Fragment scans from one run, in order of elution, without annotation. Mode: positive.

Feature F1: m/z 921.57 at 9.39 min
69.0706	27
239.1540	33
240.1593	41
253.1334	30
267.1493	43
268.1549	62
269.1621	52
503.2465	42
504.2533	63
518.2302	33
519.2431	35
520.2418	38
535.2336	33
536.2396	56
537.2475	43
538.2454	27
547.2338	64
548.2388	100
549.2458	43
563.2276	40
564.2344	64
565.2332	26
580.2643	33
592.2263	34
596.2485	27
597.2423	26
598.2418	26
599.2431	36
607.2606	33
608.2609	59
613.2651	33
614.2710	72
624.2537	41
641.2616	31
642.2645	72
643.2610	29

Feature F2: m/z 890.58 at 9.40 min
460.2192	8
461.2256	8
476.2111	11
477.2149	11
478.2221	8
485.2338	14
486.2390	27
487.2459	21
503.2441	19
504.2482	36
505.2518	32
515.2428	20
516.2479	36
517.2516	34
522.2635	14
523.2664	12
531.2399	36
532.2432	100
533.2463	97
534.2499	19
542.2281	9
543.2309	8
549.2476	15
550.2522	31
551.2570	26
552.2604	8
559.2343	15
560.2381	50
561.2411	55
562.2440	11
591.2604	9
592.2639	29
593.2667	32
594.2690	7
610.2731	12
611.2770	14

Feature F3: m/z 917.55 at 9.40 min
69.0706	5
83.0862	3
463.2119	5
465.2393	5
475.2130	17
479.2517	8
480.2506	3
489.2301	3
491.2467	3
493.2590	3
503.2522	4
507.2429	4
509.2221	3
517.2263	8
519.2069	3
519.2318	3
523.2432	7
524.2466	4
534.2311	4
535.2351	25
536.2443	4
537.2465	7
538.2292	3
547.2374	6
550.2558	5
551.2670	100
552.2738	47
553.2812	5
563.2288	4
579.2595	7
580.2354	4
583.2225	4
597.2346	8
607.2576	6
611.2495	3
639.2468	12

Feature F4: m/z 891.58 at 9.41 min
476.2137	9
477.2151	13
478.2189	10
485.2328	10
486.2377	23
487.2429	27
488.2412	15
503.2427	11
504.2476	30
505.2516	37
506.2559	20
515.2419	14
516.2460	30
517.2512	37
518.2553	22
522.2623	10
523.2675	11
531.2399	17
532.2431	69
533.2463	100
534.2490	70
535.2521	14
549.2447	9
550.2517	24
551.2560	29
552.2599	22
560.2376	34
561.2408	55
562.2432	40
563.2455	10
592.2656	16
593.2666	33
594.2704	28
610.2726	9
611.2770	13
612.2817	12

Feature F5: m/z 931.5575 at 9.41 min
69.0707	7
446.2496	6
475.2045	9
491.2029	7
501.2303	22
502.2319	7
503.2469	42
504.2522	8
505.2247	4
513.2275	4
519.2409	15
520.2476	8
521.2494	4
529.2278	8
530.2347	5
531.2404	23
534.2252	5
537.2523	14
538.2551	9
547.2350	100
548.2390	26
549.2520	5
557.2194	13
559.2347	5
565.2468	11
575.2292	38
576.2302	6
579.2615	15
593.2386	5
603.2245	8
606.2496	7
607.2559	39
608.2606	8
625.2659	6
635.2513	20
636.2518	4

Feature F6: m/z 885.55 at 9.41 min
69.0706	3
420.2318	3
446.2490	3
452.2208	3
460.2260	3
475.2105	12
476.2220	3
477.2199	5
487.2104	6
491.2050	9
492.2563	3
501.2292	20
502.2380	9
503.2448	79
504.2513	3
519.2406	6
520.2487	3
521.2614	11
529.2245	4
530.2335	2
531.2398	4
534.2266	11
535.2798	6
547.2347	100
548.2416	14
549.2504	16
551.2657	2
563.2681	3
564.2366	3
575.2297	2
579.2609	29
589.2460	4
606.2476	4
607.2558	33

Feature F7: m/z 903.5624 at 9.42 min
420.2319	4
451.2123	6
465.2292	15
466.2366	11
477.2723	8
491.2074	15
492.2086	12
493.2678	16
494.2678	11
501.2283	6
502.2331	4
503.2456	90
504.2488	19
505.2170	3
518.2296	4
519.2391	11
520.2449	8
521.2561	40
522.2635	9
523.2358	5
534.2281	4
536.2426	3
537.2509	72
538.2576	100
539.2608	18
547.2349	26
548.2411	10
564.2316	5
565.2453	81
566.2496	23
579.2618	7
581.2782	8
606.2483	7
607.2570	14
608.2614	2
625.2664	10

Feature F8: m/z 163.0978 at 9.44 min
54.0346	81
68.0500	3
80.0375	7
81.0453	57
82.0531	2
95.0609	11
97.0765	6
107.0859	7
120.0557	3
121.0642	8
121.0763	5
121.1017	3
122.0716	100
123.0789	5
136.0871	59
137.0901	2
140.0823	5
146.0713	3
163.0979	96

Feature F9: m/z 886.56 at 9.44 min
69.0706	3
420.2314	4
459.2170	6
475.2117	12
477.2258	6
484.2271	3
485.2347	23
486.2028	6
487.2517	2
492.2557	3
501.2296	4
502.2369	5
503.2450	45
504.2513	5
513.2290	5
514.2358	2
515.2453	33
521.2606	12
531.2401	100
534.2267	3
535.2266	3
536.2429	3
541.2240	8
547.2347	21
548.2411	13
549.2504	27
550.2573	5
559.2347	53
577.2454	3
579.2614	6
590.2528	2
591.2610	36
607.2551	6
608.2626	5
609.2714	13

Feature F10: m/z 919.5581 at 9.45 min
64.0537	22
69.0705	20
239.1555	20
267.1485	31
268.1572	31
269.1653	18
475.2191	19
501.2300	28
503.2481	59
504.2452	16
507.1967	18
517.2279	32
519.2458	25
521.2178	16
535.2356	34
536.2444	28
547.2353	100
548.2419	36
549.2516	30
551.2686	37
552.2708	71
553.2637	29
563.2283	50
579.2653	32
581.2388	19
583.2178	23
591.2245	28
595.2498	16
597.2345	40
598.2375	25
607.2565	68
608.2590	20
613.2662	48
623.2495	25
625.2288	16
641.2606	48

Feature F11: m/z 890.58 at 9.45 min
460.2179	7
461.2265	7
476.2122	11
477.2143	10
478.2252	9
485.2338	13
486.2386	28
487.2463	22
503.2436	17
504.2482	37
505.2518	31
515.2429	19
516.2477	37
517.2515	31
522.2637	12
523.2675	10
531.2402	37
532.2431	100
533.2461	97
534.2495	19
542.2276	8
543.2297	7
549.2477	14
550.2524	27
551.2568	25
552.2606	9
559.2350	16
560.2378	52
561.2408	51
562.2436	12
591.2603	9
592.2644	30
593.2675	30
594.2692	8
610.2723	12
611.2772	13

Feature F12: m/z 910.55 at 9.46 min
469.2379	2
511.2475	9
512.2515	4
527.2419	2
533.2546	3
537.2271	100
538.2300	52
539.2326	5
555.2380	12
556.2417	7
571.2367	3
572.2393	4
581.2169	31
582.2199	20
587.2630	7
588.2675	4
613.2440	2
631.2484	4
632.2563	3

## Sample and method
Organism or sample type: Euphorbiaceae
Instrument: Q-Exactive Plus
Study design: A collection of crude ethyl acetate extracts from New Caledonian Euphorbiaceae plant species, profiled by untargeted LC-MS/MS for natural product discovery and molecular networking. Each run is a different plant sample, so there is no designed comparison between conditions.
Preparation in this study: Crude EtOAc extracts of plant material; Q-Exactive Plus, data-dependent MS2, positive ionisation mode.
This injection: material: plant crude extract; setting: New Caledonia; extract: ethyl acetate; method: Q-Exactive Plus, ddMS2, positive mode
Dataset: New Caledonian Euphorbiaceae part1
